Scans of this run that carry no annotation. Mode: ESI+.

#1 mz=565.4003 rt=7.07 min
strong (>30%): 133.085 556.894 557.398
medium (5-30%): 102.068 124.081 166.086 175.096 177.114 221.136 235.094 249.156 266.170 289.164 325.195 333.186 337.105 377.219 481.263 557.897 559.372 559.872

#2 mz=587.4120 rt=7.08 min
strong (>30%): 124.077 133.087 134.088 144.075 163.067 177.113 221.148 259.076 265.155 283.083 285.265 287.321 307.021 342.699 362.748 385.246 411.360 429.392 467.309 472.287 487.402 566.384 571.417 578.909 579.404 579.911 584.374 584.449 585.443 585.859

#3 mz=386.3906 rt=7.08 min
strong (>30%): 368.388
medium (5-30%): 97.094 120.954 129.069 151.147 161.095 209.134 223.065 239.021 239.237 241.141 248.987 262.173 263.081 265.240 273.269 277.207 285.201 314.857 315.217 324.368 327.307 338.372 346.767 348.695 350.377 351.287 351.384 365.293 368.111 368.244 369.391 384.341
weak (<5%): 370.419

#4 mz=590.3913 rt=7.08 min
strong (>30%): 409.343 411.359 581.409 587.421 587.929 588.426 590.400
medium (5-30%): 109.103 133.082 144.077 157.125 163.077 177.117 215.143 229.121 250.105 265.188 285.274 289.292 311.253 312.248 317.204 341.158 349.159 393.788 402.204 403.330 405.308 412.366 413.365 425.302 427.354 429.371 487.802 548.351 578.892

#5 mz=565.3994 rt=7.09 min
strong (>30%): 133.083 556.898 557.390 557.907
medium (5-30%): 102.068 131.064 134.091 146.094 155.093 221.138 275.158 285.278 298.168 307.260 337.097 342.195 378.207 468.793 469.348 490.277 514.869 519.001 519.367 527.364 537.364 548.370 558.389 559.879 560.386 562.723 563.363

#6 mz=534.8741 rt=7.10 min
strong (>30%): 102.066 133.085 151.093 177.113 265.166 286.206 325.196 352.757 413.284 428.260 436.772 439.251 439.755 526.369 532.347 532.377 532.841 533.351
medium (5-30%): 139.035 189.107 199.126 245.224 285.273 291.227 295.688 308.731 317.703 329.176 329.303 377.211 379.279 386.703 437.271 493.331 523.821 526.872

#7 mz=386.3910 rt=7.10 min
strong (>30%): 368.389 369.391
medium (5-30%): 109.063 109.096 111.080 119.079 123.117 131.087 182.108 183.037 222.976 225.187 231.139 233.059 233.223 247.086 270.215 278.201 280.141 282.124 294.281 298.045 307.251 317.328 322.323 324.372 341.312 349.311 350.372 351.350 351.382 352.283 364.211 367.329 370.400 384.271

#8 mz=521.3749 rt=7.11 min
strong (>30%): 512.870 513.369 515.347
medium (5-30%): 133.085 177.113 243.151 406.751 414.763 513.872 515.848
weak (<5%): 89.061 102.068 117.090 131.073 219.121 221.139 265.173 276.155 285.277 298.170 309.191 327.756 329.307 333.186 377.214 393.795 415.258 473.332 490.856 514.383 516.350

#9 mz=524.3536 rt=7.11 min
strong (>30%): 512.870 513.373 515.347 521.384 521.885 522.385
medium (5-30%): 133.085 177.111 241.251 265.167 289.161 333.185 377.212 415.262 417.239 513.873 514.376 515.850 516.352 516.861
weak (<5%): 124.080 134.091 221.135 285.281 329.306 414.762 415.759 417.734 419.227 504.357 514.874

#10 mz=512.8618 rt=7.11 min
strong (>30%): 89.060 111.114 133.085 167.062 177.111 178.115 197.223 199.116 210.115 221.136 252.158 265.160 276.157 283.733 285.278 290.169 305.751 329.305 349.777 352.757 353.216 414.761 415.256 491.365 496.358 502.329 504.359 504.860 505.363 509.835 510.342 510.831 511.276 511.327

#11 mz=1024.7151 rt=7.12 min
strong (>30%): 111.042 113.065 125.095 133.085 153.126 155.106 169.098 181.127 182.103 195.111 221.121 229.076 265.166 325.124 351.093 399.363 421.346 487.301 518.254 565.987 587.375 590.403 695.446 702.489 703.264 728.354 770.857 804.930 928.637 937.398 991.640 996.033 1005.638 1007.625 1007.694 1021.601

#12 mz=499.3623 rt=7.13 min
strong (>30%): 490.857 491.359 493.334
medium (5-30%): 133.085 177.112 384.234 392.746 395.224 491.859 492.363 493.837 494.337
weak (<5%): 102.067 221.139 239.149 243.150 276.154 295.691 327.764 328.259 329.308 349.773 377.217 384.738 393.250 482.344 497.850

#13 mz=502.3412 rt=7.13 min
strong (>30%): 490.858 491.358 493.336 493.835 499.370 499.872
medium (5-30%): 102.067 133.085 177.111 188.103 276.154 285.277 333.188 384.237 392.743 395.225 482.838 491.859 492.357 494.338 500.373
weak (<5%): 221.137 298.164 329.303 377.210 406.250 406.749

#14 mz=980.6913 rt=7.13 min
strong (>30%): 89.065 113.059 127.111 131.087 133.087 135.117 168.088 171.100 177.112 183.102 202.099 213.118 216.042 221.133 265.166 291.678 318.171 333.211 359.224 370.395 406.366 407.060 501.380 535.356 607.307 656.511 677.330 831.621 882.715 884.596 885.611 963.682 964.689 965.685 977.429 977.578

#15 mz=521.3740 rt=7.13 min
strong (>30%): 133.082 512.872 513.371 514.382
medium (5-30%): 125.094 131.078 134.095 147.113 159.105 162.136 177.115 192.109 221.133 227.142 249.065 252.162 267.226 285.249 309.955 315.263 327.754 328.259 330.236 338.205 349.779 367.661 381.311 393.267 479.827 492.392 492.591 504.352 506.351 515.876 518.326 519.331

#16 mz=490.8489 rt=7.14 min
strong (>30%): 133.086 177.110 221.137 243.152 252.168 254.141 285.274 295.694 306.242 330.238 384.235 392.749 453.344 482.340 489.344
medium (5-30%): 97.100 109.065 121.105 237.230 265.162 305.743 317.705 327.763 329.297 332.174 394.236 397.243 436.282 457.368 473.341 481.265 483.352 489.309

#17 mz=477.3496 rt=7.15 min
strong (>30%): 468.844 469.345 471.321
medium (5-30%): 133.085 177.112 371.231 469.846 471.823
weak (<5%): 134.086 221.142 232.127 241.247 276.157 285.274 318.199 329.307 333.191 350.274 362.222 362.722 370.735 373.211 373.715 460.330 460.838 470.350 470.846 472.322 475.295 475.343

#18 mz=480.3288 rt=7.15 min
strong (>30%): 468.843 469.345 469.846 471.321 471.823 477.357 477.857 478.361
medium (5-30%): 102.068 133.084 155.097 166.092 177.109 199.126 221.141 285.279 308.222 317.701 329.304 333.182 362.222 362.721 371.235 373.212 377.213 460.329 470.351 472.323 472.823

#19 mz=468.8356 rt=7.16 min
strong (>30%): 133.085 177.113 219.124 221.135 265.165 285.279 287.177 362.227 362.729 370.730 373.212 460.333 460.829
medium (5-30%): 124.086 195.121 197.224 230.148 243.146 274.183 307.266 312.223 329.303 333.191 374.224 453.353 454.349 455.332 458.293 466.294

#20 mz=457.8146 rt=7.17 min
strong (>30%): 446.831 447.332 449.310 449.811 455.345
medium (5-30%): 102.068 133.086 177.111 188.101 221.138 243.152 285.278 325.287 329.301 340.209 348.722 351.197 351.703 352.202 437.233 438.316 438.823 447.834 450.309 450.815 455.846
weak (<5%): 232.128 245.222 254.140 276.154 349.726 439.821

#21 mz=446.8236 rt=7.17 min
strong (>30%): 133.084 177.111 199.123 243.149 276.145 285.280 287.173 309.180 330.308 340.207 340.716 348.720 349.232 349.725 351.197 380.325 415.257 427.353 428.314 438.320 439.316 444.350 444.766 445.275
medium (5-30%): 102.069 210.119 212.132 240.098 241.249 296.184 297.763 326.718 407.180

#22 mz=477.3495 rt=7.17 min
strong (>30%): 446.835 468.845 469.346 471.329 471.825
medium (5-30%): 89.067 107.083 110.104 117.066 121.101 133.087 134.104 147.071 157.085 175.104 241.258 245.124 259.085 265.166 271.231 277.151 283.175 329.115 330.234 330.740 373.194 439.361 440.324 443.019 469.538 469.848 470.344 472.333 474.276 475.319 475.372

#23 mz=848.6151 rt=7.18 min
strong (>30%): 133.085 285.278 831.602 832.608
medium (5-30%): 177.110 265.161 309.190 329.302 833.615

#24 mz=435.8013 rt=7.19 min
strong (>30%): 424.818 427.296 427.797 435.807
medium (5-30%): 133.084 177.110 221.132 232.130 233.066 254.138 285.279 318.198 326.702 329.186 329.689 330.236 340.209 416.301 416.805 417.332 421.335 425.318 425.819 426.316 428.299 433.329 433.835
weak (<5%): 197.230 265.157 276.155 287.179 318.696 320.185 327.208 329.300

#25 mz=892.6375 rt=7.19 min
strong (>30%): 121.061 133.084 177.112 197.037 251.049 329.296 409.200 417.259 433.292 442.333 518.331 661.277 809.566 875.631 889.560 890.662
medium (5-30%): 95.083 134.084 155.145 185.125 229.058 239.126 251.074 265.192 283.067 309.196 315.245 353.212 375.155 549.437 552.367 703.469 730.405 862.553 877.657 879.643

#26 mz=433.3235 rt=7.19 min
strong (>30%): 424.817 425.317 427.295 427.797
medium (5-30%): 133.085 177.108 188.100 221.138 233.067 243.151 265.161 285.280 308.220 318.195 318.693 326.233 326.711 327.208 329.186 329.684 377.211 412.376 413.268 416.306 416.814 417.332 425.823 426.320 427.437 428.301 430.365 433.329
weak (<5%): 233.153 328.251 426.767

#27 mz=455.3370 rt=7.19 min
strong (>30%): 439.351 446.831 447.827 449.313 455.343
medium (5-30%): 161.128 259.200 267.190 300.180 300.287 313.199 320.680 327.297 331.209 334.272 335.268 340.214 350.271 351.200 373.286 393.792 407.341 409.357 421.350 427.293 434.233 434.780 436.366 438.319 440.353 447.337 449.807 452.389 453.306 453.389 453.805

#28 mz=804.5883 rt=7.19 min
strong (>30%): 133.086 285.280 787.576 788.581
medium (5-30%): 117.086 134.085 175.095 177.108 184.074 219.123 220.126 221.145 265.165 327.200 329.301 371.227 373.332 397.242 461.375 485.291 787.500 789.584 790.594 801.887 802.508

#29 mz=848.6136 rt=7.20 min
strong (>30%): 831.598
medium (5-30%): 107.083 133.084 134.102 135.112 136.085 146.091 159.078 179.097 219.120 241.253 253.072 265.182 285.091 293.212 307.265 309.188 333.167 333.196 353.222 515.388 517.213 517.398 522.885 529.297 567.444 569.905 589.473 622.843 673.945 687.859 765.522 832.612 833.612 845.442 845.515

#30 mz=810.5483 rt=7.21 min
strong (>30%): 806.609 807.613
medium (5-30%): 184.070 307.259 331.211 483.348 789.583 808.607

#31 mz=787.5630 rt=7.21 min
strong (>30%): 133.085 177.113 219.122 221.138 239.141 241.249 265.162 266.175 285.277 309.191 329.301 398.242 449.299 591.356 784.493
medium (5-30%): 135.115 141.072 178.108 193.128 197.228 237.214 245.138 267.180 286.279 327.198 330.311 353.208 354.228 373.325 397.244 439.298 441.273 444.281 446.180 593.360 785.430

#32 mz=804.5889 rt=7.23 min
strong (>30%): 133.083 591.361 787.579 788.582
medium (5-30%): 104.985 107.087 125.096 127.152 177.115 183.099 184.073 185.079 211.094 221.138 265.156 281.183 286.277 308.127 332.225 337.270 353.209 395.269 397.237 417.370 459.285 465.304 465.342 479.111 491.347 525.261 537.350 567.430 700.520 719.074 789.583 802.520

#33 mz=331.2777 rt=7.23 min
strong (>30%): 105.033 149.059
medium (5-30%): 95.082 97.100 106.030 109.098 140.150 149.130 150.063 151.096 161.057 164.015 179.064 183.132 221.217 239.239 240.232 241.246 261.215 301.059 311.058 311.290 313.180 313.271 314.275
weak (<5%): 257.246

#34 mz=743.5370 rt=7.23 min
strong (>30%): 133.085 177.113 221.137 285.278 329.299 547.330
medium (5-30%): 89.059 131.067 176.105 191.113 197.224 205.140 217.083 265.164 283.261 286.287 309.189 310.188 353.220 365.132 371.224 373.326 397.244 408.292 415.316 441.263 445.319 453.335 504.309 611.484 655.496 689.461 699.528 734.990 739.476 741.477

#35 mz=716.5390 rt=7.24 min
strong (>30%): 699.526 700.526
medium (5-30%): 133.086 177.111 221.139 265.162 285.277 329.304 353.217 397.244 503.304 701.531
weak (<5%): 117.089 161.115 197.225 242.256 309.190 330.309 611.470

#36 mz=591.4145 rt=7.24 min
strong (>30%): 411.362
medium (5-30%): 412.364 429.371
weak (<5%): 413.367 430.373

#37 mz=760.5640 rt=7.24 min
strong (>30%): 133.087 743.551 744.556
medium (5-30%): 97.100 117.089 125.098 127.159 140.153 155.180 163.153 165.135 221.136 262.170 265.166 285.284 287.203 309.192 329.304 337.101 364.906 365.134 366.139 371.207 397.248 405.689 411.351 417.304 421.205 439.903 449.307 523.417 531.320 591.405 699.538 745.569 757.470

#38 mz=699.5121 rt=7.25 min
strong (>30%): 117.092 133.085 163.077 177.112 221.138 265.163 285.277 286.285 309.190 329.302
medium (5-30%): 125.130 131.071 141.159 155.181 161.118 175.100 178.114 197.225 199.128 241.251 271.173 283.173 330.311 336.183 343.150 353.215 354.214 397.243 415.256 435.356 493.351 503.302 504.304 611.469 612.463 697.444

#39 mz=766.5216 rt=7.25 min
strong (>30%): 117.087 140.091 161.133 173.097 179.041 213.042 226.119 227.124 245.138 257.067 257.188 308.214 311.225 330.990 337.106 355.203 363.263 409.273 437.034 437.259 450.305 453.355 465.338 473.739 497.350 507.332 523.365 535.080 542.695 663.452 762.584 763.472 763.587 764.412 764.463 764.585

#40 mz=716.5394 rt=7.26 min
strong (>30%): 699.524 700.527
medium (5-30%): 106.071 117.090 133.084 177.111 219.129 221.136 265.164 285.279 309.189 329.300 353.213 365.130 397.239 503.300 701.525
weak (<5%): 128.156 131.073 197.228 233.193 270.224 286.275 330.311 333.207 356.245 374.332 429.249 459.281 461.373 479.384 505.305 512.433 567.450 656.503 714.460

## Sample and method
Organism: Homo sapiens
Mass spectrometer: maXis
Material: skin swab
Title: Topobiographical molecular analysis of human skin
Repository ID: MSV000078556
